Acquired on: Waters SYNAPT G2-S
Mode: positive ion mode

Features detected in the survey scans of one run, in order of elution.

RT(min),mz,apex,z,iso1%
0.11,136.062,2.5e2,-,-
0.13,157.043,2.4e2,-,-
0.16,128.954,3.9e2,-,-
0.19,428.033,3.8e2,-,-
0.19,183.112,2.7e2,-,-
0.21,136.063,2.5e2,-,-
0.26,428.038,3.3e2,-,-
0.30,149.024,2.5e2,-,-
0.31,124.025,3.1e2,-,-
0.33,183.113,3.2e2,-,-
0.34,136.062,2.6e2,-,-
0.34,384.563,2.3e2,-,-
0.35,157.043,2.4e2,-,-
0.37,428.036,3.6e2,-,-
0.37,194.118,5.3e2,-,-
0.42,194.117,4.4e2,-,-
0.43,124.025,2.6e2,-,-
0.44,136.063,2.4e2,-,-
0.48,124.025,2.4e2,-,-
0.49,128.954,2.6e2,-,-
0.50,136.062,2.5e2,-,-
0.55,428.038,3.0e2,-,-
0.57,194.117,4.8e2,-,-
0.63,194.116,3.4e2,-,-
0.63,149.024,2.3e2,-,-
0.64,489.661,2.4e2,-,-
0.69,171.149,2.3e2,-,-
0.71,136.063,2.3e2,-,-
0.72,124.024,3.1e2,-,-
0.74,428.037,2.4e2,-,-
0.75,82.998,3.2e2,-,-
0.75,111.092,2.3e2,-,-
0.76,128.954,3.9e2,-,-
0.78,150.114,2.5e2,-,-
0.82,183.114,3.2e2,-,-
0.83,82.998,3.0e2,-,-
0.84,183.113,3.5e2,-,-
0.85,194.118,4.0e2,-,-
0.90,428.034,2.7e2,-,-
0.90,150.113,2.9e2,-,-
0.92,149.025,2.3e2,-,-
0.93,124.023,2.6e2,-,-
0.94,128.954,3.0e2,-,-
0.98,124.025,3.5e2,-,-
1.05,429.039,2.4e2,-,-
1.11,136.062,4.2e2,-,-
1.19,231.036,2.9e2,-,-
1.19,221.077,2.5e2,-,-
1.20,205.103,2.9e2,-,-
1.20,285.102,2.5e2,-,-
1.21,97.006,2.9e2,-,-
1.21,231.035,2.9e2,-,-
1.22,149.025,2.3e2,-,-
1.22,183.114,2.8e2,-,-
1.22,112.980,2.7e2,-,-
1.24,124.025,2.3e2,-,-
1.26,136.063,2.8e2,-,-
1.26,150.113,2.6e2,-,-
1.27,280.097,4.4e2,-,-
1.32,428.032,2.3e2,-,-
1.33,194.119,4.7e2,-,-
1.34,149.026,2.8e2,-,-
1.37,183.115,2.5e2,-,-
1.38,165.006,4.5e2,-,-
1.39,428.038,3.1e2,-,-
1.40,111.093,2.8e2,-,-
1.45,82.999,3.2e2,-,-
1.45,124.024,3.1e2,-,-
1.48,183.112,3.1e2,-,-
1.56,280.093,3.2e2,-,-
1.59,150.113,3.5e2,-,-
1.61,150.112,3.7e2,-,-
1.61,124.025,4.2e2,-,-
1.61,111.092,2.6e2,-,-
1.61,136.062,2.3e2,-,-
1.63,428.036,2.7e2,-,-
1.64,194.116,4.7e2,-,-
1.64,149.024,2.5e2,-,-
1.66,183.113,2.7e2,-,-
1.67,194.118,4.6e2,-,-
1.68,124.025,3.8e2,-,-
1.70,140.003,2.3e2,-,-
1.74,82.998,2.6e2,-,-
1.77,183.115,2.4e2,-,-
1.77,256.963,2.5e2,-,-
1.80,149.024,2.4e2,-,-
1.81,165.004,2.6e2,-,-
1.83,256.964,2.4e2,-,-
1.84,136.063,2.6e2,-,-
1.84,124.025,3.8e2,-,-
1.85,428.036,3.4e2,-,-
1.86,149.025,2.4e2,-,-
1.87,128.955,2.5e2,-,-
1.87,194.118,5.7e2,-,-
1.87,256.966,2.5e2,-,-
1.88,428.042,2.8e2,-,-
1.88,150.113,2.8e2,-,-
1.89,183.115,2.4e2,-,-
1.95,140.003,2.4e2,-,-
1.97,240.988,2.7e2,-,-
1.98,428.036,3.0e2,-,-
1.99,140.002,3.2e2,-,-
2.00,82.998,2.5e2,-,-
2.06,256.965,2.7e2,-,-
2.06,150.113,2.4e2,-,-
2.06,428.037,2.8e2,-,-
2.08,280.094,2.9e2,-,-
2.08,194.115,2.6e2,-,-
2.09,124.025,5.5e2,-,-
2.11,183.115,2.3e2,-,-
2.13,136.062,3.2e2,-,-
2.17,128.954,2.4e2,-,-
2.17,140.003,3.9e2,-,-
2.19,150.113,2.5e2,-,-
2.22,136.063,4.0e2,-,-
2.22,149.025,2.4e2,-,-
2.24,256.965,2.8e2,-,-
2.26,428.035,3.0e2,-,-
2.27,194.119,4.2e2,-,-
2.27,124.027,2.4e2,-,-
2.29,111.092,2.5e2,-,-
2.31,194.117,4.8e2,-,-
2.31,157.044,2.6e2,-,-
2.32,256.967,3.2e2,-,-
2.32,140.003,3.5e2,-,-
2.33,194.117,3.6e2,-,-
2.37,111.092,2.3e2,-,-
2.39,136.062,3.5e2,-,-
2.39,183.113,3.0e2,-,-
2.40,124.025,3.7e2,-,-
2.40,140.003,2.5e2,-,-
2.42,194.118,4.9e2,-,-
2.44,428.037,3.0e2,-,-
2.44,150.113,2.2e2,-,-
2.45,136.062,2.3e2,-,-
2.47,136.063,2.7e2,-,-
2.47,111.092,2.4e2,-,-
2.48,256.967,3.3e2,-,-
2.51,128.955,3.6e2,-,-
2.53,136.064,2.4e2,-,-
2.55,140.003,2.8e2,-,-
2.55,82.998,5.1e2,-,-
2.55,111.091,3.0e2,-,-
2.55,124.025,5.4e2,-,-
2.55,150.114,2.8e2,-,-
2.56,428.037,2.5e2,-,-
2.59,256.965,5.4e2,-,-
2.59,150.113,2.5e2,-,-
2.61,111.091,2.3e2,-,-
2.64,128.954,3.1e2,-,-
2.65,136.063,2.9e2,-,-
2.67,111.092,2.6e2,-,-
2.67,140.002,2.4e2,-,-
2.68,136.061,2.3e2,-,-
2.70,157.044,2.9e2,-,-
2.71,428.034,2.4e2,-,-
2.71,170.129,3.0e2,-,-
2.72,124.025,5.5e2,-,-
2.72,140.002,2.5e2,-,-
2.72,128.954,2.4e2,-,-
2.74,256.967,2.8e2,-,-
2.82,111.091,2.7e2,-,-
2.85,149.023,4.3e2,-,-
2.85,256.967,3.2e2,-,-
2.85,428.037,2.9e2,-,-
2.89,111.092,3.1e2,-,-
2.90,256.965,4.2e2,-,-
2.90,280.094,3.0e2,-,-
2.94,171.150,2.8e2,-,-
2.94,150.112,3.9e2,-,-
2.95,214.954,2.9e2,-,-
2.97,197.128,2.3e2,-,-
3.02,183.113,3.1e2,-,-
3.02,240.986,2.6e2,-,-
3.02,128.954,2.4e2,-,-
3.04,280.094,2.9e2,-,-
3.07,240.986,2.4e2,-,-
3.08,214.955,2.8e2,-,-
3.08,256.963,3.1e2,-,-
3.10,111.092,2.7e2,-,-
3.11,280.094,5.0e2,-,-
3.14,183.115,2.4e2,-,-
3.15,256.965,5.2e2,-,-
3.16,128.954,3.1e2,-,-
3.16,240.988,2.3e2,-,-
3.17,124.026,3.7e2,-,-
3.21,140.002,3.1e2,-,-
3.22,171.150,2.3e2,-,-
3.22,150.112,3.1e2,-,-
3.23,428.037,2.6e2,-,-
3.24,128.954,3.0e2,-,-
3.25,194.118,4.8e2,-,-
3.26,183.113,2.8e2,-,-
3.26,136.062,2.6e2,-,-
3.27,150.112,2.2e2,-,-
3.28,126.022,2.3e2,-,-
3.28,82.998,3.5e2,-,-
3.29,214.954,2.5e2,-,-
3.32,194.118,4.5e2,-,-
3.34,150.113,2.8e2,-,-
3.35,125.027,2.7e2,-,-
3.36,183.113,3.1e2,-,-
3.39,82.998,3.9e2,-,-
3.43,140.002,4.0e2,-,-
3.45,214.954,2.4e2,-,-
3.49,140.002,2.5e2,-,-
3.50,124.024,4.7e2,-,-
3.51,428.035,2.3e2,-,-
3.51,183.113,3.3e2,-,-
3.55,124.025,5.6e2,-,-
3.55,140.003,3.3e2,-,-
3.58,82.998,3.6e2,-,-
3.61,194.115,4.6e2,-,-
3.65,140.002,3.0e2,-,-
3.69,256.962,4.1e2,-,-
3.69,150.113,3.0e2,-,-
3.69,428.036,5.5e2,-,-
3.71,280.097,5.5e2,-,-
3.72,183.113,2.5e2,-,-
3.74,140.002,3.6e2,-,-
3.75,136.063,2.9e2,-,-
3.76,194.118,5.0e2,-,-
3.76,768.131,2.5e2,-,-
3.76,183.116,2.4e2,-,-
3.79,140.002,2.6e2,-,-
3.80,111.093,2.7e2,-,-
3.81,150.113,3.4e2,-,-
3.81,194.115,2.6e2,-,-
3.81,183.113,2.4e2,-,-
3.82,136.063,2.4e2,-,-
3.85,280.097,5.5e2,-,-
3.86,256.963,3.5e2,-,-
3.86,729.609,2.5e2,-,-
3.86,111.093,2.2e2,-,-
3.88,82.998,3.8e2,-,-
3.88,149.023,2.5e2,-,-
3.89,111.092,2.5e2,-,-
3.90,82.998,3.4e2,-,-
3.90,150.113,3.0e2,-,-
3.91,140.002,2.9e2,-,-
3.91,170.129,3.2e2,-,-
3.94,171.151,2.3e2,-,-
3.95,136.062,3.0e2,-,-
3.95,240.990,2.3e2,-,-
3.95,183.114,2.8e2,-,-
3.97,194.118,5.0e2,-,-
3.97,111.092,3.6e2,-,-
3.97,150.115,3.1e2,-,-
3.99,384.563,2.4e2,-,-
4.00,256.965,5.3e2,-,-
4.00,240.986,2.5e2,-,-
4.01,128.954,2.8e2,-,-
4.06,768.123,3.4e2,-,-
4.07,170.130,2.8e2,-,-
4.08,384.564,2.3e2,-,-
4.10,508.003,3.4e2,-,-
4.10,150.113,3.4e2,-,-
4.10,183.112,3.5e2,-,-
4.10,789.597,2.3e2,-,-
4.11,786.076,3.8e2,-,-
4.11,787.095,3.1e2,-,-
4.11,797.084,2.7e2,-,-
4.12,511.743,5.5e2,-,-
4.12,778.606,4.9e2,-,-
4.13,214.954,2.9e2,-,-
4.13,797.584,2.6e2,2,88
4.13,779.109,3.9e2,2,54
4.14,789.092,3.5e2,2,73
4.15,512.076,3.8e2,-,-
4.15,798.072,2.4e2,-,-
4.15,800.080,3.8e2,-,-
4.15,136.062,3.0e2,-,-
4.15,150.113,2.4e2,-,-
4.16,797.076,4.8e2,-,-
4.16,769.117,3.3e2,-,-
4.16,786.586,3.1e2,-,-
4.16,99.980,2.5e2,-,-
4.17,808.063,4.1e2,-,-
4.18,779.096,2.8e2,-,-
4.18,797.080,3.8e2,-,-
4.18,140.004,3.0e2,-,-
4.19,183.113,2.9e2,-,-
4.19,511.746,3.6e2,-,-
4.19,778.608,5.2e2,-,-
4.19,136.062,3.2e2,-,-
4.20,140.002,3.8e2,-,-
4.21,786.597,2.8e2,-,-
4.21,768.617,3.9e2,-,-
4.21,150.114,3.2e2,-,-
4.21,149.023,2.9e2,-,-
4.21,797.067,2.6e2,2,71
4.22,256.964,5.1e2,-,-
4.24,512.080,2.6e2,-,-
4.24,789.097,3.0e2,-,-
4.25,786.592,2.4e2,-,-
4.25,828.037,2.4e2,-,-
4.25,280.099,4.9e2,-,-
4.25,797.576,2.5e2,-,-
4.28,150.113,3.4e2,-,-
4.28,82.998,4.5e2,-,-
4.28,128.954,2.3e2,-,-
4.29,511.749,3.0e2,-,-
4.30,170.129,2.9e2,-,-
4.31,111.092,3.2e2,-,-
4.34,786.589,2.4e2,-,-
4.34,150.115,2.5e2,-,-
4.36,778.111,3.3e2,2,118
4.36,150.112,3.2e2,-,-
4.36,511.742,2.5e2,-,-
4.37,280.100,3.8e2,-,-
4.37,183.113,2.6e2,-,-
4.38,778.103,5.6e2,-,-
4.39,240.987,2.6e2,-,-
4.40,197.128,2.3e2,-,-
4.40,136.062,3.7e2,-,-
4.41,102.969,2.5e2,-,-
4.41,768.607,2.3e2,-,-
4.43,256.967,4.8e2,-,-
4.43,778.111,4.5e2,1,45
4.43,562.609,2.7e2,2,64
4.44,786.085,3.9e2,-,-
4.44,150.113,3.0e2,-,-
4.44,183.112,2.4e2,-,-
4.44,767.604,4.9e2,-,-
4.44,140.002,3.8e2,-,-
4.45,187.146,2.3e2,-,-
4.45,727.137,2.6e2,-,-
4.45,778.609,2.4e2,-,-
4.46,428.043,3.5e2,-,-
4.46,768.618,2.4e2,2,66
4.46,808.067,2.3e2,-,-
4.46,562.610,2.3e2,-,-
4.49,111.092,4.2e2,-,-
4.49,140.002,3.6e2,-,-
4.50,778.110,2.3e2,-,-
4.51,767.626,4.2e2,-,-
4.51,384.566,3.1e2,-,-
4.51,194.116,4.9e2,-,-
4.52,768.128,3.7e2,-,-
4.53,150.113,2.7e2,-,-
4.53,136.062,3.9e2,-,-
4.54,210.111,2.4e2,-,-
4.54,420.087,2.8e2,-,-
4.55,217.106,2.3e2,-,-
4.55,768.110,4.3e2,-,-
4.55,508.003,2.4e2,-,-
4.59,217.105,2.6e2,-,-
4.59,170.129,2.4e2,-,-
4.60,428.038,5.4e2,-,-
4.60,838.165,3.8e2,-,-
4.61,195.124,2.6e2,-,-
4.63,183.113,3.0e2,-,-
4.64,111.094,2.5e2,-,-
4.65,420.086,2.6e2,-,-
4.66,838.172,3.2e2,-,-
4.66,172.944,2.3e2,-,-
4.67,183.113,2.3e2,-,-
4.68,126.023,2.3e2,-,-
4.71,428.036,4.7e2,-,-
4.72,428.040,2.9e2,-,-
4.72,553.599,3.2e2,2,70
4.74,140.003,4.4e2,-,-
4.74,111.092,3.0e2,-,-
4.75,214.954,3.4e2,-,-
4.75,183.114,2.6e2,-,-
4.77,171.150,2.3e2,-,-
4.78,194.115,3.8e2,-,-
4.78,194.118,4.5e2,-,-
4.79,419.587,3.4e2,-,-
4.79,767.618,3.3e2,2,94
4.79,217.106,2.8e2,-,-
4.81,149.023,2.4e2,-,-
4.82,183.112,3.8e2,-,-
4.83,136.062,2.8e2,-,-
4.83,428.037,3.6e2,-,-
4.84,183.113,3.4e2,-,-
4.84,214.954,2.4e2,-,-
4.85,183.115,2.3e2,-,-
4.86,150.113,3.2e2,-,-
4.87,767.103,5.3e2,1,61
4.87,256.964,5.5e2,-,-
4.87,82.998,3.0e2,-,-
4.88,111.093,2.6e2,-,-
4.88,767.125,2.5e2,-,-
4.89,194.120,3.6e2,-,-
4.89,171.149,3.2e2,-,-
4.92,767.620,2.4e2,-,-
4.93,128.954,3.0e2,-,-
4.95,217.106,2.9e2,-,-
4.97,217.106,2.4e2,-,-
4.98,111.092,3.2e2,-,-
4.98,194.118,5.5e2,-,-
5.00,128.954,2.6e2,-,-
5.01,767.108,3.7e2,-,-
5.03,767.118,3.2e2,-,-
5.03,150.112,2.7e2,-,-
5.04,767.110,3.6e2,-,-
5.04,214.956,2.5e2,-,-
5.04,136.063,2.5e2,-,-
5.05,82.998,4.4e2,-,-
